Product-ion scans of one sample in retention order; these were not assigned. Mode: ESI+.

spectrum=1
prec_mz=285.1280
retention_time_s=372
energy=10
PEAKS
99.079,2291
108.130,1562
127.914,1562
150.913,1562
152.991,1459
171.038,1562
178.161,5210
201.014,1875
201.895,6772
209.936,1459
225.866,1979
251.015,1562
285.130,10000

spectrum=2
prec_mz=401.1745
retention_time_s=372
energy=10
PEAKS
61.002,3804
99.868,4731
100.993,829
126.944,1214
135.821,781
153.118,683
155.846,10000
170.187,927
216.854,781
224.935,781
288.784,1171
294.937,1268
294.965,732
298.059,1805
314.366,927
319.123,732
347.384,1171
351.139,927
361.126,2000
401.170,5391

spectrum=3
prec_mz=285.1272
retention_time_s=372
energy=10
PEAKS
74.069,1515
97.967,3535
113.906,4443
135.018,2323
200.879,1718
224.912,1818
239.053,1414
239.750,1414
256.866,1414
264.779,1414
285.130,10000

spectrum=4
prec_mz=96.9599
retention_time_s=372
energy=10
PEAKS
50.766,6152
53.949,5771
55.491,6343
55.855,10000
56.035,5771
70.154,5386
70.419,5767
70.760,5386
72.663,5771
74.795,5386
75.152,5386
75.936,6924

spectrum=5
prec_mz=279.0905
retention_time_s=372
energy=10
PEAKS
83.114,1310
129.062,3928
133.103,3555
149.906,2700
155.871,1591
156.885,1403
171.863,3928
176.109,5894
178.932,2152
199.029,3647
201.047,1683
241.070,2152
252.819,1497
260.715,1403
279.089,10000

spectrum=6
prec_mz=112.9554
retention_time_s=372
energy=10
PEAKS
60.652,7100
63.805,6655
65.919,10000
70.280,6216

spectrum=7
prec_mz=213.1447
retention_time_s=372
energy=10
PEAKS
63.057,7002
78.100,7002
83.079,7002
88.013,7002
117.000,7002
126.851,7002
129.065,7002
141.108,7002
189.090,10000

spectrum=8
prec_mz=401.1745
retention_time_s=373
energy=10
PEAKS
112.990,4397
141.906,2798
224.881,3198
315.870,5796
316.860,2798
320.773,3198
357.172,3997
370.798,2998
401.174,10000

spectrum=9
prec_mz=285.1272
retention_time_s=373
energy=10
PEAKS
81.069,8286
113.938,5352
136.879,4285
165.972,4285
223.871,4570
223.894,4285
285.126,10000

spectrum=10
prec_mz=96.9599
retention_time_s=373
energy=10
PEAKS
74.093,9375
75.876,8750
78.054,8750
82.922,10000

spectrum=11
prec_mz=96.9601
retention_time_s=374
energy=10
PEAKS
61.978,1240
69.067,10000
76.066,1322
93.118,1240

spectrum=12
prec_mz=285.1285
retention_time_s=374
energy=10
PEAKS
134.069,1271
140.184,1271
155.053,1356
155.987,2034
167.094,1949
186.882,1271
189.864,1949
196.959,2966
202.850,2034
204.172,10000
230.126,1356
239.964,7710
254.086,3220
273.267,7119
277.695,1271
285.124,2284
285.130,791

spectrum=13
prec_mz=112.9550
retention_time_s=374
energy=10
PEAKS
53.461,6055
53.760,4209
73.089,3684
73.333,9736
75.212,4209
77.163,3948
87.515,10000
100.744,5791
102.246,7632
104.391,4209
105.085,3684
107.070,3948

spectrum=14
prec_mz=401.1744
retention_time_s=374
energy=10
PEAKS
55.991,3416
81.960,3416
124.834,3416
166.177,3660
188.968,3416
223.005,5854
245.808,5854
313.005,3416
317.288,3416
346.118,10000
346.352,3416
359.071,4390
361.110,6099
371.000,3416
381.739,3416
383.406,4390

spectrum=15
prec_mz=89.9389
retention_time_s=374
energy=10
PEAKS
56.501,5107
56.752,3142
58.791,3403
71.243,2979
72.354,10000
82.852,3191

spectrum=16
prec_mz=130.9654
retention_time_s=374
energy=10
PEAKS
70.008,9331
81.008,9331
104.024,9331
115.878,10000

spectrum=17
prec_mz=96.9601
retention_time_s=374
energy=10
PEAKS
69.476,5571
71.794,6152
76.270,5767
81.034,5381
88.654,10000
90.972,5767

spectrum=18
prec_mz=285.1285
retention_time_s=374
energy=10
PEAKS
71.083,3750
114.053,3501
123.118,3750
139.867,6001
141.013,5498
176.856,10000
177.063,3999
185.904,4744
209.873,3750
224.908,5000
226.896,8501
229.864,6499

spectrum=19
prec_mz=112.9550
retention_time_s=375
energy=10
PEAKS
78.062,10000
83.023,8750
83.134,10000

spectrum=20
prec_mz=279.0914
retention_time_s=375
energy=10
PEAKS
120.954,3488
151.144,5812
186.989,5113
190.871,4184
196.126,3256
196.930,6047
201.045,10000
223.945,8601
242.907,3488
243.232,3256
260.218,3256

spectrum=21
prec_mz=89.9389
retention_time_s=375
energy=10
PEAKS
51.131,6665
53.015,7617
65.243,6665
67.257,6665
81.203,10000
88.276,6665

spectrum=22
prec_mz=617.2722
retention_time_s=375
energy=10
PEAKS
93.065,356
133.064,557
135.143,579
145.005,334
149.819,334
150.850,423
185.922,463
207.768,379
209.752,490
223.753,1158
311.185,824
329.983,356
344.792,980
352.874,334
371.162,913
372.163,334
378.461,379
381.970,468
382.114,423
389.243,535
415.056,334
474.693,913
554.845,356
564.636,668
592.282,1403
598.576,512
606.389,735
617.271,10000

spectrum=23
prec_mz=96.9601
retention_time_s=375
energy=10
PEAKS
70.738,7271
82.683,8462
82.900,10000
89.356,8521

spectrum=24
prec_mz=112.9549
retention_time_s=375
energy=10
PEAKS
57.124,5566
58.498,8530
58.763,7051
61.108,5376
63.339,5566
67.688,5566
69.545,5518
74.212,5933
74.271,5195
76.408,5566
76.463,5195
79.213,7319
83.144,10000
83.783,5933
85.983,5566
96.215,7051
109.611,5566

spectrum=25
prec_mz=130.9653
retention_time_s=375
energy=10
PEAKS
56.087,6665
71.092,6250
112.966,6250
113.987,6665
124.967,10000

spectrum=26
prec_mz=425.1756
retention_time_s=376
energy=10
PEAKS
61.948,1414
66.056,1515
82.073,1515
91.962,10000
105.108,1414
134.077,1515
199.882,1515
282.029,1919
287.041,1818
302.978,1515
329.805,2020
381.146,1414
425.170,3030

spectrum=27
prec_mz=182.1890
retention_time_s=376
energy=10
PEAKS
100.955,2456
110.870,3154
111.046,2456
114.044,2456
174.001,2632
182.192,10000

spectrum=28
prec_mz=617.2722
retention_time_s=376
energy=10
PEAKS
198.078,1550
233.935,410
266.875,342
287.104,934
289.089,319
360.979,365
371.162,889
471.250,342
483.861,342
509.861,547
514.831,342
515.102,319
520.036,524
531.071,547
531.716,479
572.784,593
617.271,10000

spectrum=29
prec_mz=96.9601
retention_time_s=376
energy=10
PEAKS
54.198,8286
64.438,8330
87.664,10000
92.707,7773
95.117,7773

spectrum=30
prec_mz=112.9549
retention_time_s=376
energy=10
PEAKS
56.898,9414
67.213,10000
67.399,8823
69.377,9414
69.559,8823
69.567,8823
69.578,8237
73.981,8823
76.400,8823
90.667,8589
98.608,10000
101.029,8823
106.673,8237

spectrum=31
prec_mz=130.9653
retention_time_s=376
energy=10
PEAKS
69.993,10000
77.087,8750
93.882,9375
99.075,8750
109.997,9375
112.882,9375

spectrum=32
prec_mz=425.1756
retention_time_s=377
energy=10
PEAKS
73.988,3125
231.215,2917
246.832,3333
251.982,2917
271.788,5210
281.800,3750
287.036,6353
288.036,10000
297.791,6875
319.384,2917
343.143,3958
343.256,2917
367.820,4167
394.220,3333
415.704,2917
425.172,6250

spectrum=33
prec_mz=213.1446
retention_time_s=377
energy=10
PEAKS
56.986,6602
65.046,2800
69.078,2800
73.878,3000
73.991,10000
86.928,4800
105.069,3364
106.034,2800
114.881,3000
126.143,3000
127.045,3398
131.172,3201
146.052,3999
154.167,7002
155.067,8198
156.957,8599
182.055,7002
185.868,2800
190.039,8999
200.047,2800
206.781,3401
213.143,9116
213.149,9463

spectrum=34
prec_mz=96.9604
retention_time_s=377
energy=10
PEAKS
62.865,553
74.829,751
86.746,10000
90.826,593

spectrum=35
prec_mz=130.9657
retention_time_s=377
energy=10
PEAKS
52.852,10000
76.358,9375
78.807,8750
78.811,10000
95.894,9375
103.792,9375
106.313,9375
117.987,8750

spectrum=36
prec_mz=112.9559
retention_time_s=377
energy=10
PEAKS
62.912,9375
74.031,9375
74.041,8750
96.080,10000

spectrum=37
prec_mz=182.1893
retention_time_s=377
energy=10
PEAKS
64.083,5000
90.112,5000
94.953,5000
96.970,8931
116.839,5356
117.014,6069
182.191,10000

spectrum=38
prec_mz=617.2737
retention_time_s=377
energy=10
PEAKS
66.058,5835
130.041,7915
245.777,5835
276.117,10000
302.255,6250
325.962,5835
342.811,7085
365.207,5835
389.927,8750
402.262,5835
450.712,6250
497.209,6665
527.526,5835
527.807,5835
534.051,6665
596.866,6250
609.958,7500
615.258,5835
617.271,5835

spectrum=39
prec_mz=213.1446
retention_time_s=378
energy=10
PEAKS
85.948,1250
118.042,1339
127.045,1250
128.062,1697
135.992,1250
142.078,2053
175.022,2306
213.145,10000

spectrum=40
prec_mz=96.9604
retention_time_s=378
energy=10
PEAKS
51.125,8237
57.029,10000
74.255,8823
88.381,8237

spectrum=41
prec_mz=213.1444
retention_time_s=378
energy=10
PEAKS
73.077,6094
74.080,1232
76.978,973
104.999,1038
106.137,2400
123.078,908
143.878,1686
144.905,1556
159.044,908
177.916,5122
188.145,973
198.050,1102
213.146,10000

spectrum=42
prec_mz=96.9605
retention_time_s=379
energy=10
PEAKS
60.917,9375
73.903,10000
85.929,8750
86.120,8750

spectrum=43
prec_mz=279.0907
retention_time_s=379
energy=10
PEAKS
63.074,1678
82.974,1689
109.142,1689
132.017,1577
145.034,1577
149.910,3940
155.859,1914
181.871,3379
188.068,2365
199.858,1689
201.047,8784
202.051,5854
215.891,1689
216.274,5405
235.076,1689
279.091,10000

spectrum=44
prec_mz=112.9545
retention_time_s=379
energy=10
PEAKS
50.645,9380
71.294,10000
75.748,9380
78.311,9380
82.681,9380
82.914,9951
83.124,9380
98.307,10000
106.049,8750
108.989,9380

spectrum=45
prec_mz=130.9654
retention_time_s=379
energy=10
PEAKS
52.362,4412
71.325,4119
75.574,4412
103.945,10000
120.396,4707

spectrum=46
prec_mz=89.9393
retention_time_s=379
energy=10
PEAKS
60.077,10000
75.301,9146
82.387,9146
82.501,8535

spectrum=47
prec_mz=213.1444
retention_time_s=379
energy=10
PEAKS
53.986,3179
56.963,1975
60.962,1729
112.137,1729
117.888,2323
161.092,1975
182.204,1729
189.226,1975
213.142,10000

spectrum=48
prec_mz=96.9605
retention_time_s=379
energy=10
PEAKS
51.200,10000
57.061,6665
65.216,7144
65.316,7144
65.485,6665
69.749,8091

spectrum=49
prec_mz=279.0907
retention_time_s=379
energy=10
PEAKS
134.885,1355
137.136,2000
144.870,903
153.070,1097
156.886,968
171.857,2341
171.864,2303
172.860,1936
173.051,2451
176.160,903
184.853,2129
201.047,8979
241.081,968
246.100,2064
279.090,10000

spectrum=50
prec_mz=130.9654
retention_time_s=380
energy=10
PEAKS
70.934,3948
89.942,3684
94.899,3948
126.960,10000

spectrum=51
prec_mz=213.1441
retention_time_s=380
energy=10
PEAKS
56.083,7607
59.077,6084
92.955,5381
108.096,10000

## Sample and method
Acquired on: Waters SYNAPT G2-S
